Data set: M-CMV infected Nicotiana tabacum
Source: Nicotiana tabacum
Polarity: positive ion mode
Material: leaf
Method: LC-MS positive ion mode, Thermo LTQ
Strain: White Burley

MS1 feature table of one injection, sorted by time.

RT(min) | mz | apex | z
4.85 | 695.4 | 1.3e4 | -
4.85 | 903.3 | 1.2e4 | -
4.85 | 378.5 | 1.2e4 | -
4.85 | 461.5 | 1.2e4 | -
4.85 | 510.3 | 1.2e4 | -
4.85 | 815.0 | 2.5e4 | -
4.85 | 691.5 | 1.6e4 | -
4.86 | 335.3 | 1.5e4 | -
4.87 | 358.2 | 2.5e4 | -
4.87 | 334.2 | 2.3e4 | -
4.87 | 463.4 | 1.6e4 | -
4.87 | 834.4 | 1.4e4 | -
4.87 | 694.5 | 1.2e4 | -
4.87 | 930.7 | 1.1e4 | -
4.87 | 669.6 | 1.1e4 | -
4.88 | 363.4 | 2.7e4 | -
4.88 | 414.3 | 1.6e4 | -
4.88 | 259.0 | 1.5e4 | -
4.88 | 445.3 | 5.5e4 | -
4.88 | 464.2 | 3.0e4 | 1
4.88 | 413.4 | 2.9e4 | -
4.88 | 758.7 | 2.1e4 | -
4.88 | 306.3 | 1.6e4 | -
4.88 | 436.5 | 1.5e4 | -
4.88 | 502.2 | 1.5e4 | -
4.88 | 260.0 | 1.2e4 | -
4.88 | 330.3 | 1.2e4 | -
4.89 | 250.3 | 5.6e4 | 1
4.89 | 540.6 | 2.2e4 | -
4.89 | 192.2 | 2.1e4 | -
4.89 | 441.3 | 1.4e4 | -
4.90 | 92.2 | 2.7e4 | -
4.90 | 878.7 | 2.5e4 | -
4.90 | 285.3 | 1.1e4 | -
4.90 | 731.7 | 2.6e4 | 1
4.90 | 331.3 | 1.7e4 | -
4.90 | 726.3 | 1.4e4 | -
4.90 | 581.3 | 1.3e4 | -
4.91 | 377.3 | 2.6e4 | -
4.91 | 883.7 | 2.4e4 | -
4.91 | 378.4 | 1.4e4 | -
4.91 | 284.3 | 1.3e4 | -
4.91 | 501.8 | 1.2e4 | -
4.92 | 286.5 | 6.3e4 | -
4.92 | 542.3 | 1.5e4 | -
4.92 | 725.3 | 1.4e4 | -
4.92 | 569.4 | 1.1e4 | -
4.92 | 223.2 | 4.4e4 | -
4.92 | 322.2 | 4.3e4 | -
4.92 | 310.3 | 3.1e4 | -
4.92 | 339.3 | 2.5e4 | -
4.92 | 508.5 | 2.0e4 | -
4.92 | 523.4 | 1.7e4 | -
4.92 | 902.8 | 1.6e4 | -
4.92 | 622.9 | 1.5e4 | -
4.92 | 861.8 | 1.5e4 | -
4.92 | 462.3 | 1.2e4 | -
4.93 | 879.7 | 1.6e4 | -
4.93 | 408.3 | 1.6e4 | -
4.93 | 875.9 | 1.3e4 | -
4.93 | 274.1 | 1.2e4 | -
4.94 | 524.2 | 2.4e4 | -
4.94 | 597.3 | 1.3e4 | -
4.94 | 529.5 | 2.9e4 | -
4.94 | 419.3 | 1.8e4 | -
4.94 | 728.3 | 1.4e4 | -
4.94 | 614.0 | 1.3e4 | -
4.94 | 519.2 | 1.2e4 | -
4.94 | 836.8 | 1.1e4 | -
4.95 | 375.4 | 5.5e4 | 1
4.95 | 790.4 | 4.9e4 | -
4.95 | 739.1 | 4.2e4 | -
4.95 | 682.7 | 4.0e4 | -
4.95 | 295.3 | 3.7e4 | -
4.95 | 313.2 | 3.1e4 | -
4.95 | 763.0 | 2.9e4 | 1
4.95 | 733.7 | 2.8e4 | 1
4.95 | 420.2 | 2.5e4 | 1
4.95 | 443.4 | 2.1e4 | -
4.95 | 762.4 | 2.0e4 | -
4.95 | 446.1 | 1.9e4 | -
4.95 | 718.1 | 1.8e4 | -
4.95 | 679.0 | 1.7e4 | -
4.95 | 722.4 | 1.6e4 | -
4.95 | 688.6 | 1.5e4 | -
4.95 | 602.3 | 1.5e4 | 1
4.95 | 537.2 | 1.4e4 | -
4.95 | 780.1 | 1.4e4 | -
4.95 | 807.1 | 1.2e4 | -
4.95 | 505.6 | 1.2e4 | -
4.96 | 372.2 | 6.6e4 | 1
4.96 | 554.6 | 3.1e4 | 1
4.96 | 686.4 | 3.0e4 | 1
4.96 | 617.5 | 2.7e4 | 1
4.96 | 969.5 | 2.5e4 | -
4.96 | 417.2 | 2.3e4 | -
4.96 | 242.0 | 2.3e4 | -
4.96 | 416.2 | 2.1e4 | -
4.96 | 612.3 | 2.0e4 | 1
4.96 | 588.3 | 1.9e4 | 1
4.96 | 789.4 | 1.7e4 | -
4.96 | 247.3 | 1.7e4 | -
4.96 | 905.5 | 1.6e4 | -
4.96 | 296.1 | 1.6e4 | -
4.96 | 593.5 | 1.3e4 | -
4.96 | 681.7 | 1.2e4 | -
4.96 | 906.9 | 1.2e4 | -
4.96 | 465.0 | 1.2e4 | -
4.96 | 676.7 | 1.1e4 | -
4.97 | 691.4 | 3.6e4 | 1
4.97 | 370.2 | 2.3e4 | -
4.97 | 450.2 | 1.9e4 | 1
4.97 | 277.3 | 1.9e4 | -
4.97 | 762.0 | 1.6e4 | -
4.97 | 920.5 | 1.2e4 | -
4.97 | 578.9 | 1.2e4 | -
4.97 | 724.5 | 1.1e4 | -
4.97 | 907.8 | 1.1e4 | -
4.97 | 547.5 | 2.0e4 | -
4.97 | 853.3 | 1.9e4 | -
4.97 | 455.3 | 1.7e4 | -
4.97 | 530.6 | 1.5e4 | -
4.97 | 600.8 | 1.4e4 | -
4.97 | 396.3 | 1.4e4 | -
4.97 | 623.6 | 1.2e4 | -
4.98 | 332.3 | 3.1e4 | -
4.98 | 308.4 | 2.9e4 | -
4.98 | 884.9 | 2.5e4 | -
4.98 | 583.4 | 2.0e4 | -
4.98 | 294.7 | 1.9e4 | -
4.98 | 248.2 | 1.9e4 | -
4.98 | 219.2 | 1.8e4 | -
4.98 | 520.2 | 1.6e4 | -
4.98 | 910.8 | 1.6e4 | -
4.98 | 564.3 | 1.3e4 | -
4.98 | 542.3 | 1.2e4 | -
4.98 | 335.3 | 1.2e4 | -
4.98 | 105.2 | 4.2e4 | -
4.98 | 309.3 | 3.9e4 | -
4.98 | 351.3 | 2.2e4 | -
4.98 | 569.4 | 2.0e4 | 1
4.98 | 903.4 | 1.8e4 | -
4.98 | 485.4 | 1.3e4 | -
4.98 | 766.3 | 1.3e4 | -
4.98 | 141.1 | 1.2e4 | -
4.98 | 442.6 | 1.2e4 | -
4.99 | 502.2 | 3.1e4 | 1
4.99 | 887.9 | 1.7e4 | -
4.99 | 501.3 | 1.7e4 | -
4.99 | 418.2 | 1.7e4 | -
4.99 | 403.4 | 1.6e4 | -
4.99 | 951.0 | 1.5e4 | -
4.99 | 402.5 | 1.5e4 | -
5.00 | 258.3 | 6.3e4 | 1
5.00 | 312.1 | 5.1e4 | -
5.00 | 235.1 | 4.0e4 | -
5.00 | 343.3 | 3.0e4 | -
5.00 | 342.3 | 2.5e4 | -
5.00 | 791.5 | 2.3e4 | -
5.00 | 242.4 | 2.0e4 | -
5.00 | 440.7 | 1.4e4 | -
5.00 | 508.5 | 1.2e4 | -
5.01 | 345.4 | 6.9e4 | -
5.01 | 295.8 | 3.6e4 | -
5.01 | 525.5 | 2.8e4 | 1
5.01 | 299.3 | 2.4e4 | -
5.01 | 818.7 | 1.6e4 | -
5.01 | 628.4 | 1.6e4 | -
5.01 | 967.2 | 1.4e4 | -
5.01 | 780.4 | 1.3e4 | -
5.01 | 464.5 | 1.1e4 | -
5.01 | 456.2 | 3.5e4 | 1
5.01 | 331.4 | 2.9e4 | -
5.01 | 995.5 | 2.8e4 | -
5.01 | 461.4 | 1.8e4 | -
5.01 | 388.3 | 1.5e4 | -
5.01 | 390.2 | 1.3e4 | -
5.01 | 290.2 | 1.2e4 | -
5.02 | 266.2 | 5.0e4 | -
5.02 | 880.0 | 3.6e4 | -
5.02 | 291.3 | 2.7e4 | -
5.02 | 237.2 | 1.8e4 | -
5.02 | 566.2 | 1.3e4 | -
5.03 | 271.3 | 5.7e4 | -
5.03 | 322.2 | 3.3e4 | -
5.03 | 188.1 | 2.2e4 | -
5.03 | 812.6 | 2.2e4 | -
5.03 | 675.1 | 2.0e4 | -
5.03 | 810.2 | 1.9e4 | -
5.03 | 413.1 | 1.9e4 | -
5.03 | 653.5 | 1.8e4 | 1
5.03 | 815.7 | 1.8e4 | -
5.03 | 615.7 | 1.7e4 | -
5.03 | 324.2 | 1.7e4 | -
5.03 | 633.9 | 1.5e4 | -
5.03 | 868.4 | 1.5e4 | -
5.03 | 579.3 | 1.1e4 | -
5.04 | 249.2 | 3.2e4 | -
5.04 | 273.4 | 2.7e4 | -
5.04 | 599.1 | 2.0e4 | -
